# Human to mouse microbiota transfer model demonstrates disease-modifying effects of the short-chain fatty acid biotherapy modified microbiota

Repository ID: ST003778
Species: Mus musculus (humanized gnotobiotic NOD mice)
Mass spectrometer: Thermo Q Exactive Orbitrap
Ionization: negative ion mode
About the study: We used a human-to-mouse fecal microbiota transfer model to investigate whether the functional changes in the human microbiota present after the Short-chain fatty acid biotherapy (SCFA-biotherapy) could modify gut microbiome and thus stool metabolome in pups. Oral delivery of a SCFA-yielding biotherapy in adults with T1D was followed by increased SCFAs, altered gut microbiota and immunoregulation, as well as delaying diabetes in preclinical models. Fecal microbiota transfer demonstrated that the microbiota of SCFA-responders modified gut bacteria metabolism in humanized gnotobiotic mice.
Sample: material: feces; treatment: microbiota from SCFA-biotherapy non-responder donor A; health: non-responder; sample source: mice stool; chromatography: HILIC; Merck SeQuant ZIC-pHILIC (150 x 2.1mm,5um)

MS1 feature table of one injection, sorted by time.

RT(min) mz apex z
15.61 281.1254 4.9e5 -
15.61 210.0075 2.8e5 -
15.61 173.0928 2.8e5 -
15.62 257.1253 1.2e6 -
15.62 347.0963 3.7e5 -
15.64 419.1304 4.4e5 -
15.64 375.1519 3.3e5 -
15.64 117.0050 3.1e5 -
15.65 193.0351 5.3e5 -
15.65 119.0233 3.0e5 -
15.67 148.0613 1.3e6 -
15.67 273.1451 1.2e6 -
15.67 334.1258 4.1e5 -
15.67 357.1040 3.4e5 -
15.68 175.0470 5.3e5 -
15.68 207.0157 4.3e5 -
15.68 99.0086 3.4e5 -
15.70 203.0671 9.1e5 -
15.70 317.1470 5.0e5 -
15.71 294.0828 2.6e6 1
15.71 301.1513 2.0e6 1
15.71 129.0191 1.1e6 -
15.71 201.0400 7.5e5 -
15.71 229.0824 7.2e5 -
15.71 251.0547 5.8e5 -
15.71 204.9809 5.4e5 -
15.71 275.0664 4.0e5 -
15.71 223.0456 3.1e5 -
15.73 389.1238 1.3e6 1
15.73 358.1615 1.2e6 1
15.73 495.1684 3.2e5 -
15.74 443.1776 2.1e6 1
15.74 346.0554 5.2e5 -
15.76 313.1400 1.8e6 -
15.76 222.0772 3.3e5 -
15.77 322.1140 9.8e5 1
15.77 194.0582 3.6e5 -
15.79 405.1142 2.0e6 1
15.79 154.0508 5.7e5 -
15.79 404.1301 4.9e5 -
15.79 241.0927 4.7e5 -
15.79 473.1499 4.0e5 -
15.79 295.0667 3.1e5 -
15.80 369.1655 6.3e5 1
15.80 470.1486 4.2e5 -
15.80 314.1442 3.3e5 -
15.82 296.0884 2.1e6 -
15.82 233.0774 9.1e5 -
15.82 210.9917 8.1e5 -
15.82 266.0879 7.2e5 -
15.82 163.0398 5.1e5 -
15.82 181.0504 4.0e5 -
15.82 365.0990 3.4e5 1
15.83 259.0818 9.1e5 -
15.83 321.1302 7.0e5 -
15.83 333.0590 4.2e5 1
15.85 315.1309 5.4e5 -
15.86 468.1494 8.1e5 1
15.86 232.0457 4.0e5 -
15.86 134.0470 2.7e5 -
15.88 196.0700 1.1e6 -
15.88 349.1836 4.7e5 -
15.88 516.2030 3.5e5 -
15.88 297.0926 2.8e5 -
15.89 212.0440 1.7e6 -
15.89 460.2037 2.9e5 -
15.91 349.1611 8.9e5 -
15.91 230.0666 6.1e5 -
15.91 579.1341 4.3e5 1
15.91 322.0771 4.1e5 -
15.91 274.0443 3.7e5 -
15.91 209.0123 3.1e5 -
15.92 363.0910 3.8e5 -
15.94 299.0986 3.3e5 -
15.96 108.0422 3.1e5 -
15.96 286.0786 3.1e5 -
15.97 432.1988 4.9e5 -
15.97 433.1919 4.8e5 -
15.97 382.0923 3.9e5 -
15.97 191.0195 3.0e5 -
15.99 219.0619 9.0e5 -
15.99 446.1890 2.9e5 -
15.99 221.0780 2.7e5 -
16.00 218.0125 8.1e5 -
16.00 201.0515 7.6e5 1
16.00 181.0140 4.9e5 -
16.00 228.0623 4.5e5 -
16.00 273.1572 3.5e5 -
16.02 195.0296 3.8e5 -
16.02 293.1354 3.0e5 -
16.03 282.0645 4.0e5 -
16.05 433.1831 4.3e5 -
16.05 391.1714 3.4e5 -
16.06 246.0728 6.8e5 -
16.06 160.0250 4.0e5 -
16.08 231.1346 4.1e5 -
16.08 279.1346 3.0e5 -
16.09 228.1714 1.3e6 1
16.09 432.1732 1.1e6 -
16.09 265.0564 4.3e5 -
